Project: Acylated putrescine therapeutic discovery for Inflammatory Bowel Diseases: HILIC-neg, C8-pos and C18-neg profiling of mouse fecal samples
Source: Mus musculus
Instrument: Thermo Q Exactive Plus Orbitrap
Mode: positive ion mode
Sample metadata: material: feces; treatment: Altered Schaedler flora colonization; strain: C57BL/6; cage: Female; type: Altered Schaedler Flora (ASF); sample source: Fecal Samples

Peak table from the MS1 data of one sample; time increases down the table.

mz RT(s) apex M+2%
500.306 218 2.9e5 -
515.316 218 2.8e5 -
501.306 218 2.7e5 -
279.093 218 2.6e5 -
243.195 219 7.5e5 -
689.347 219 2.9e5 -
510.273 219 2.8e5 -
318.275 219 2.5e5 -
563.290 219 8.1e5 -
537.321 219 2.4e5 -
257.222 219 2.0e5 -
378.212 219 4.5e5 -
234.185 219 2.8e5 -
588.396 220 7.3e5 -
487.288 220 6.3e5 -
383.243 220 3.6e5 -
333.264 220 2.8e5 -
442.338 220 2.0e5 -
455.262 220 3.8e5 -
450.306 220 2.4e5 -
632.422 220 5.0e5 -
676.448 220 2.8e5 -
546.274 220 1.9e5 -
418.280 220 1.9e5 -
316.248 221 5.1e5 -
308.222 221 4.3e5 -
392.210 221 3.3e5 -
348.214 221 2.9e5 -
528.338 221 2.6e5 -
340.248 221 2.3e5 -
512.343 221 3.7e5 -
559.349 221 2.1e5 -
251.000 221 9.7e5 61
529.314 221 5.0e5 -
414.249 221 2.0e5 -
309.205 222 2.9e5 -
328.248 222 1.9e5 -
279.217 222 2.9e5 -
301.199 222 2.5e5 -
371.241 222 3.6e5 -
348.275 222 2.3e5 -
353.230 223 3.5e5 -
399.262 223 2.2e5 -
386.290 223 7.0e5 -
377.280 223 4.9e5 -
390.358 223 2.7e5 -
497.332 223 2.2e5 -
534.256 223 3.2e5 -
615.339 223 2.7e5 -
416.301 223 2.4e5 -
573.328 224 2.5e5 -
375.228 224 2.2e5 -
395.291 224 9.8e5 -
401.278 224 1.1e6 -
417.273 224 5.0e5 -
527.299 224 2.6e5 -
553.295 224 2.5e5 -
412.306 224 2.2e5 -
558.385 225 1.1e6 -
548.326 225 2.2e5 -
602.411 225 8.9e5 -
619.311 225 4.5e5 -
376.342 225 2.6e5 -
264.157 225 2.1e5 -
240.196 225 8.5e5 -
613.300 225 7.4e5 -
646.438 225 6.4e5 -
242.175 225 5.6e5 -
355.246 225 4.8e5 -
359.189 225 4.6e5 -
339.178 225 4.4e5 -
399.322 225 3.9e5 -
319.191 225 3.4e5 -
689.347 225 3.4e5 -
524.276 225 3.3e5 -
241.180 225 2.7e5 -
573.292 225 2.6e5 -
377.199 225 2.6e5 -
628.250 225 2.1e5 -
231.159 225 1.9e5 -
317.172 226 9.5e5 -
384.275 226 9.5e5 -
223.064 226 7.8e5 -
553.339 226 6.6e5 -
253.143 226 3.7e5 -
522.260 226 3.5e5 -
829.401 226 3.5e5 -
399.181 226 3.3e5 -
578.356 226 2.4e5 -
223.169 226 2.4e5 -
317.196 226 2.4e5 -
513.299 226 2.3e5 -
1092.582 226 2.2e5 -
500.380 226 2.1e5 -
1031.592 226 1.2e6 31
1053.573 226 6.2e5 20
519.315 226 5.1e5 -
474.296 226 4.5e5 -
622.234 226 4.5e5 -
295.190 226 4.1e5 -
1048.619 226 3.9e5 -
690.464 226 3.7e5 -
514.292 226 3.2e5 -
546.329 226 3.0e5 -
351.215 226 2.4e5 -
555.282 226 2.4e5 -
1075.554 226 2.0e5 -
547.342 226 2.0e5 -
311.185 226 5.2e5 -
557.255 226 3.1e5 -
569.334 226 1.0e6 -
511.261 226 6.4e5 -
397.306 226 4.8e5 -
828.899 226 2.9e5 -
422.171 226 2.9e5 -
283.190 226 2.6e5 -
265.179 226 2.3e5 -
571.312 226 2.0e5 -
263.125 227 4.1e5 -
556.331 227 3.4e5 -
227.201 227 3.6e5 -
489.319 227 2.8e5 -
269.211 227 2.7e5 -
520.309 227 2.6e5 -
282.172 227 2.6e5 -
248.162 227 2.6e5 -
398.275 227 2.2e5 -
225.091 227 1.9e5 -
408.274 227 1.9e5 -
243.195 228 6.4e5 -
563.338 228 4.5e5 -
359.327 228 3.9e5 -
323.222 228 2.5e5 -
227.212 228 2.2e5 -
242.284 228 5.9e5 -
332.290 228 5.5e5 -
371.241 228 4.5e5 -
243.215 228 4.0e5 -
285.206 228 3.1e5 -
570.384 228 2.7e5 -
906.498 228 2.7e5 -
366.264 228 4.6e5 -
531.330 228 2.6e5 -
257.231 228 2.4e5 -
318.176 228 2.3e5 -
305.280 228 2.1e5 -
429.261 229 2.3e5 -
253.180 229 5.3e5 -
307.248 229 2.2e5 -
243.159 229 4.2e5 -
388.306 229 2.7e5 -
316.285 229 2.6e5 -
281.211 229 2.0e5 -
318.300 229 4.5e5 -
289.180 229 3.4e5 -
273.206 229 3.0e5 -
407.279 229 2.9e5 -
329.172 229 2.0e5 -
307.190 229 1.9e5 -
225.149 230 3.1e5 -
256.300 230 2.8e5 -
299.222 230 2.4e5 -
267.157 230 2.1e5 -
227.162 230 6.3e5 -
363.301 230 5.9e5 -
442.317 230 4.3e5 -
577.356 230 3.1e5 -
616.427 230 1.0e6 10
301.285 230 3.1e5 -
424.305 230 2.2e5 -
454.316 230 5.2e5 -
237.185 230 2.9e5 -
660.453 231 6.8e5 8
403.294 231 4.8e5 -
704.480 231 4.2e5 -
551.323 231 3.8e5 -
555.311 231 6.0e5 -
427.296 231 2.8e5 -
603.318 231 2.7e5 -
484.364 231 2.1e5 -
432.369 231 2.0e5 -
355.263 232 6.6e5 -
644.360 232 4.9e5 -
405.283 232 3.2e5 -
365.316 232 2.8e5 -
299.162 232 2.6e5 -
347.306 232 2.4e5 -
290.269 232 3.0e5 -
383.269 232 2.9e5 -
409.256 232 2.9e5 -
272.222 232 7.8e5 -
416.337 232 5.5e5 -
268.227 232 2.6e5 -
440.337 232 2.3e5 -
332.316 232 1.9e5 -
385.343 232 7.6e5 -
332.290 232 6.5e5 -
312.194 232 3.6e5 -
407.325 232 2.7e5 -
305.280 232 2.2e5 -
449.309 232 1.9e5 -
227.212 233 2.2e5 -
550.341 233 2.7e5 -
338.267 233 2.5e5 -
628.427 233 2.1e5 -
563.323 233 2.1e5 -
327.078 233 9.2e5 -
310.235 233 8.1e5 -
372.347 233 5.8e5 -
482.257 233 5.3e5 -
444.296 233 5.1e5 -
511.304 233 3.4e5 -
452.243 233 2.1e5 -
231.251 233 5.9e5 -
513.319 234 9.7e5 9
279.232 234 1.1e6 -
337.235 234 8.4e5 -
315.253 234 7.9e5 12
579.318 234 5.5e5 -
225.185 234 2.5e5 -
257.211 234 2.2e5 -
278.209 234 2.0e5 -
455.317 234 1.9e5 -
526.247 234 4.5e5 -
269.172 234 3.7e5 -
346.295 234 2.2e5 -
425.337 234 3.9e5 -
430.293 234 2.7e5 -
580.321 235 2.0e5 -
473.325 235 1.9e5 -
356.279 235 7.6e5 -
689.347 235 6.3e5 -
272.258 235 4.5e5 -
635.398 235 1.9e5 -
674.469 235 7.8e5 -
464.283 235 6.6e5 -
357.240 235 4.4e5 -
500.305 235 3.0e5 -
706.373 235 2.9e5 -
444.332 235 2.7e5 -
723.400 235 2.1e5 -
449.912 236 5.5e5 -
390.277 236 3.4e5 -
482.294 236 2.9e5 -
239.128 236 2.4e5 -
451.909 236 2.4e5 -
522.288 236 2.0e5 -
463.928 236 1.9e5 -
434.882 236 8.8e5 24
447.915 236 6.5e5 -
450.873 236 6.4e5 -
445.918 236 3.5e5 -
461.931 236 2.4e5 -
665.953 236 2.0e5 -
456.864 236 4.1e5 -
441.369 236 2.5e5 -
434.304 236 5.6e5 -
270.243 236 2.5e5 -
463.351 236 2.0e5 -
387.193 237 7.3e5 -
412.291 237 5.0e5 -
718.495 237 4.7e5 -
270.206 237 4.0e5 -
382.295 237 3.9e5 -
409.175 237 3.9e5 -
240.232 237 3.7e5 -
546.310 237 2.8e5 -
478.330 237 2.8e5 -
762.521 237 2.4e5 -
575.327 237 3.3e5 -
483.309 237 4.2e5 -
399.272 237 3.6e5 -
313.237 237 4.2e5 -
286.274 237 3.4e5 -
234.162 238 3.3e5 -
453.369 239 8.6e5 -
257.175 239 2.4e5 -
587.287 239 2.2e5 -
415.321 239 2.1e5 -
221.154 239 2.0e5 -
364.284 239 2.5e5 -
468.369 239 2.5e5 -
439.353 239 7.7e5 -
286.238 239 4.3e5 -
392.278 239 2.1e5 -
308.220 240 2.5e5 -
387.358 240 1.9e5 -
335.219 240 5.2e5 -
408.395 240 3.5e5 -
386.254 240 2.1e5 -
946.529 240 1.1e6 20
295.227 240 6.1e5 -
732.511 240 5.8e5 -
330.264 240 4.7e5 -
412.306 240 4.2e5 -
367.246 241 9.4e5 -
327.253 241 5.4e5 -
397.285 241 4.7e5 -
525.307 241 2.4e5 -
776.537 241 2.3e5 -
410.324 241 1.1e6 -
388.342 241 8.3e5 -
441.312 241 6.4e5 -
419.299 241 6.1e5 -
463.325 241 5.5e5 -
733.515 241 1.9e5 -
238.144 241 7.1e5 -
485.338 241 4.4e5 -
507.351 241 2.3e5 -
397.787 241 2.1e5 -
345.264 241 1.9e5 -
346.332 242 4.0e5 -
331.188 242 3.7e5 -
291.195 242 3.2e5 -
458.348 242 3.2e5 -
239.201 242 2.0e5 -
254.248 242 1.9e5 -
228.269 242 9.7e5 -
288.253 242 2.2e5 -
358.295 242 3.2e5 -
441.813 242 2.6e5 -
351.253 243 8.0e5 -
409.343 243 5.0e5 -
223.096 243 1.9e5 -
391.246 243 6.8e5 -
394.295 243 5.2e5 -
508.273 243 4.5e5 -
517.350 243 3.7e5 -
404.337 243 2.2e5 -
223.064 243 6.4e5 -
297.082 243 2.9e5 -
337.075 243 2.5e5 -
256.227 244 9.2e5 -
306.204 244 3.7e5 -
406.293 244 3.6e5 -
384.311 244 3.0e5 -
317.115 244 2.1e5 -
411.283 244 1.9e5 -
242.284 244 5.3e5 -
408.309 244 9.6e5 -
438.319 244 8.6e5 -
647.510 244 5.5e5 -
315.195 244 3.2e5 -
281.165 244 2.3e5 -
244.227 244 2.1e5 -
398.327 244 5.5e5 -
352.321 245 8.2e5 -
332.279 245 4.1e5 -
426.321 245 4.0e5 -
507.378 245 3.2e5 -
444.368 245 2.6e5 -
294.241 245 2.0e5 -
450.358 245 2.0e5 -
251.201 245 2.5e5 -
702.408 245 2.4e5 -
376.306 245 7.0e5 -
420.332 245 6.5e5 -
464.359 245 3.9e5 -
275.201 245 2.5e5 -
281.173 245 1.9e5 -
508.384 245 2.0e5 -
293.210 246 6.1e5 -
321.150 246 4.3e5 -
343.132 246 3.6e5 -
382.782 246 3.5e5 -
448.319 246 8.1e5 -
426.306 246 7.1e5 -
536.372 246 2.7e5 -
660.340 246 2.6e5 -
470.333 247 7.4e5 -
790.553 247 2.5e5 -
373.767 247 9.3e5 -
382.280 247 7.8e5 -
393.261 247 7.7e5 -
492.346 247 6.8e5 -
353.268 247 5.3e5 -
404.293 247 4.9e5 -
369.262 247 3.0e5 -
329.269 247 1.9e5 -
514.359 247 4.9e5 -
302.269 247 4.4e5 -
395.780 247 2.2e5 -
414.322 247 5.1e5 -
269.248 247 4.5e5 -
298.347 247 3.6e5 -
271.190 247 3.4e5 -
350.305 247 3.0e5 -
247.169 247 2.4e5 -
346.278 247 2.0e5 -
284.295 248 8.1e5 -
344.316 248 7.4e5 -
386.327 248 6.1e5 -
324.251 248 7.5e5 -
222.183 248 3.4e5 -
273.185 248 6.8e5 -
280.264 248 2.9e5 -
495.309 249 2.5e5 -
285.242 249 1.1e6 -
247.227 249 5.2e5 -
271.227 249 3.6e5 -
